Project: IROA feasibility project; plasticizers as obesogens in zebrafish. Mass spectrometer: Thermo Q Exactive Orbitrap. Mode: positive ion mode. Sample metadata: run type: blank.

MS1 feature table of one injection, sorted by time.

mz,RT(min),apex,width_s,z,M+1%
86.035,0.06,8.2e4,1,-,-
85.051,0.06,1.3e5,1,-,-
146.515,0.06,8.0e4,1,-,-
84.056,0.06,4.0e4,1,-,-
156.101,0.06,3.5e4,1,-,-
128.118,0.06,1.2e5,1,-,-
156.985,0.06,1.0e5,1,-,-
87.055,0.06,9.4e4,1,-,-
165.113,0.06,1.3e5,1,-,-
226.012,0.07,1.0e5,1,-,-
96.972,0.07,8.8e4,1,-,-
209.946,0.07,8.5e4,1,-,-
97.076,0.07,8.1e4,1,-,-
170.960,0.07,8.0e4,1,-,-
302.917,0.07,5.6e4,1,-,-
133.927,0.07,4.9e4,1,-,-
164.994,0.07,8.3e4,13,-,-
73.532,0.07,6.7e4,1,-,-
301.920,0.07,6.4e4,1,-,-
190.978,0.07,6.1e4,1,-,-
196.017,0.07,5.6e4,1,-,-
214.089,0.07,3.6e4,35,-,-
117.959,0.07,8.7e4,3,-,-
208.039,0.07,5.0e4,2,-,-
156.966,0.08,1.3e5,12,-,-
128.971,0.08,1.2e5,2,-,-
223.987,0.08,1.1e5,7,-,-
129.066,0.08,9.3e4,5,-,-
125.529,0.08,7.1e4,1,-,-
117.934,0.08,6.1e4,9,-,-
162.002,0.08,4.9e4,9,-,-
128.070,0.08,4.8e4,11,-,-
197.992,0.08,4.6e4,2,-,-
208.943,0.08,4.1e4,2,-,-
81.045,0.08,4.0e4,2,-,-
94.521,0.08,3.4e4,2,-,-
95.044,0.08,3.4e4,3,-,-
202.950,0.08,3.1e4,1,-,-
210.932,0.08,3.0e4,5,-,-
134.045,0.08,1.1e5,89,-,-
169.998,0.08,1.1e5,2,-,-
75.055,0.08,9.2e4,5,-,-
226.974,0.08,9.0e4,3,-,-
128.950,0.08,7.9e4,12,-,-
116.524,0.08,6.0e4,2,-,-
178.990,0.08,5.1e4,3,-,-
86.060,0.08,3.8e4,31,-,-
152.477,0.08,3.8e4,1,-,-
94.546,0.08,2.5e4,3,-,-
199.029,0.08,2.4e4,2,-,-
118.016,0.08,2.1e4,1,-,-
115.050,0.09,9.1e4,12,-,-
82.022,0.09,6.5e4,2,-,-
211.002,0.09,5.6e4,34,-,-
184.485,0.09,3.9e4,4,-,-
147.030,0.09,3.0e4,7,-,-
119.514,0.09,2.8e4,3,-,-
249.969,0.09,2.4e4,2,-,-
137.482,0.09,2.4e4,2,-,-
170.487,0.09,2.3e4,3,-,-
179.493,0.09,2.1e4,9,-,-
228.975,0.09,2.0e4,2,-,-
255.943,0.09,3.1e4,7,-,-
225.911,0.09,1.7e4,7,-,-
100.050,0.10,3.8e4,18,-,-
98.539,0.10,2.9e4,3,-,-
171.007,0.10,2.8e4,13,-,-
114.066,0.10,3.7e4,29,-,-
97.040,0.10,2.9e4,14,-,-
266.938,0.10,1.8e4,4,-,-
192.922,0.10,1.8e4,2,-,-
84.045,0.11,4.9e4,17,-,-
190.993,0.11,4.7e4,13,-,-
114.073,0.11,3.2e4,9,-,-
186.019,0.11,3.0e4,8,-,-
127.050,0.11,2.7e4,19,-,-
128.046,0.11,1.9e4,18,-,-
126.055,0.11,1.9e4,9,-,-
93.021,0.11,6.6e4,7,-,-
95.018,0.11,2.4e4,7,-,-
161.003,0.12,5.4e4,17,-,-
217.997,0.12,2.3e4,10,-,-
80.050,0.13,3.1e4,11,-,-
108.045,0.13,1.9e4,13,-,-
83.037,0.13,4.8e4,14,-,-
104.045,0.13,4.6e4,518,-,-
79.006,0.13,4.6e4,8,-,-
162.956,0.13,2.8e4,10,-,-
91.542,0.14,3.3e4,7,-,-
89.047,0.14,2.7e4,19,-,-
101.034,0.14,8.0e4,19,-,-
190.003,0.14,6.1e4,21,-,-
87.044,0.14,5.8e4,20,-,-
85.040,0.14,3.1e4,16,-,-
80.026,0.14,1.9e4,10,-,-
202.996,0.14,1.8e4,12,-,-
172.977,0.15,7.5e4,18,-,-
101.059,0.15,6.7e4,23,-,-
117.980,0.15,1.9e4,15,-,-
161.969,0.15,1.2e5,19,-,-
174.977,0.15,3.0e4,14,-,-
175.988,0.15,1.9e4,11,-,-
161.050,0.15,1.7e4,12,-,-
76.039,0.16,5.4e4,206,-,-
85.028,0.17,3.1e4,32,-,-
117.055,0.17,2.9e4,19,-,-
123.055,0.17,2.0e4,27,-,-
114.971,0.17,6.5e4,34,-,-
148.039,0.17,6.2e4,75,-,-
181.008,0.17,1.7e4,9,-,-
113.034,0.18,6.3e4,27,-,-
163.045,0.18,2.0e4,18,-,-
163.965,0.18,5.0e4,33,-,-
96.002,0.19,7.8e4,17,-,-
103.061,0.19,2.3e4,6,-,-
112.039,0.19,2.4e4,26,-,-
273.954,0.19,1.9e4,17,-,-
113.060,0.20,3.8e4,28,-,-
115.075,0.20,8.5e4,19,-,-
89.060,0.20,1.8e4,21,-,-
204.966,0.20,3.0e4,23,-,-
99.044,0.20,2.7e4,41,-,-
107.950,0.21,2.7e4,22,-,-
129.091,0.21,2.6e4,24,-,-
99.556,0.21,2.3e4,15,-,-
99.080,0.21,2.3e4,21,-,-
102.055,0.22,9.2e4,59,-,-
88.039,0.23,9.8e4,26,-,-
177.980,0.23,5.5e4,29,-,-
143.106,0.23,1.9e4,22,-,-
102.021,0.24,3.5e4,22,-,-
107.049,0.24,3.4e4,24,-,-
75.032,0.24,2.1e4,29,-,-
100.039,0.24,1.1e5,332,1,8
113.529,0.24,2.0e4,11,-,-
120.055,0.25,2.5e4,49,-,-
203.034,0.25,4.0e4,24,-,-
131.045,0.25,2.0e4,99,-,-
122.012,0.25,1.9e4,24,-,-
95.001,0.26,2.4e4,32,-,-
142.959,0.26,2.1e4,3,-,-
116.034,0.26,1.8e4,21,-,-
157.993,0.27,2.9e4,25,-,-
103.039,0.28,2.2e4,48,-,-
129.963,0.29,4.0e4,43,-,-
103.061,0.29,2.0e4,3,-,-
169.045,0.29,1.8e4,39,-,-
108.536,0.29,1.1e5,26,-,-
104.034,0.30,4.1e4,124,-,-
177.135,0.30,3.3e4,63,-,-
135.945,0.30,2.7e4,32,-,-
121.051,0.30,2.1e4,76,-,-
103.061,0.32,1.6e4,2,-,-
127.967,0.33,6.1e4,37,-,-
120.029,0.33,2.3e4,23,-,-
79.520,0.39,7.3e4,19,-,-
103.050,0.42,7.0e4,517,-,-
99.504,0.42,2.5e4,23,-,-
88.076,0.42,1.1e5,9,-,-
213.978,0.45,1.9e4,23,-,-
103.061,0.46,1.7e4,3,-,-
175.090,0.53,1.7e4,91,-,-
130.017,0.54,4.2e4,20,-,-
149.014,0.56,2.4e4,3,-,-
147.035,0.56,1.7e4,2,-,-
116.976,0.57,4.2e4,3,-,-
207.985,0.57,4.1e4,3,-,-
88.981,0.57,2.9e4,3,-,-
198.001,0.57,9.8e4,3,-,-
161.050,0.57,7.2e4,3,-,-
174.984,0.57,7.1e4,3,-,-
138.034,0.57,7.0e4,2,-,-
78.997,0.57,6.9e4,3,-,-
106.008,0.57,5.0e4,3,-,-
121.072,0.57,4.6e4,30,-,-
184.969,0.57,4.3e4,3,-,-
199.029,0.57,4.1e4,3,-,-
171.034,0.57,2.9e4,2,-,-
204.027,0.57,2.6e4,5,-,-
139.018,0.57,2.1e4,6,-,-
225.996,0.57,2.0e4,3,-,-
134.986,0.58,1.0e5,3,-,-
152.997,0.58,7.6e4,3,-,-
166.029,0.58,4.2e4,3,-,-
201.992,0.58,3.6e4,4,-,-
134.003,0.58,3.3e4,3,-,-
144.023,0.58,3.1e4,3,-,-
124.019,0.58,2.7e4,3,-,-
119.039,0.58,2.5e4,2,-,-
179.990,0.58,2.1e4,4,-,-
173.997,0.58,2.0e4,2,-,-
208.954,0.58,1.8e4,2,-,-
81.014,0.58,6.1e4,11,-,-
129.019,0.58,6.1e4,5,-,-
172.018,0.58,4.5e4,3,-,-
231.970,0.58,2.4e4,3,-,-
79.520,0.59,1.1e5,154,-,-
88.076,0.59,1.1e5,19,-,-
126.998,0.59,8.1e4,3,-,-
169.976,0.59,6.0e4,346,-,-
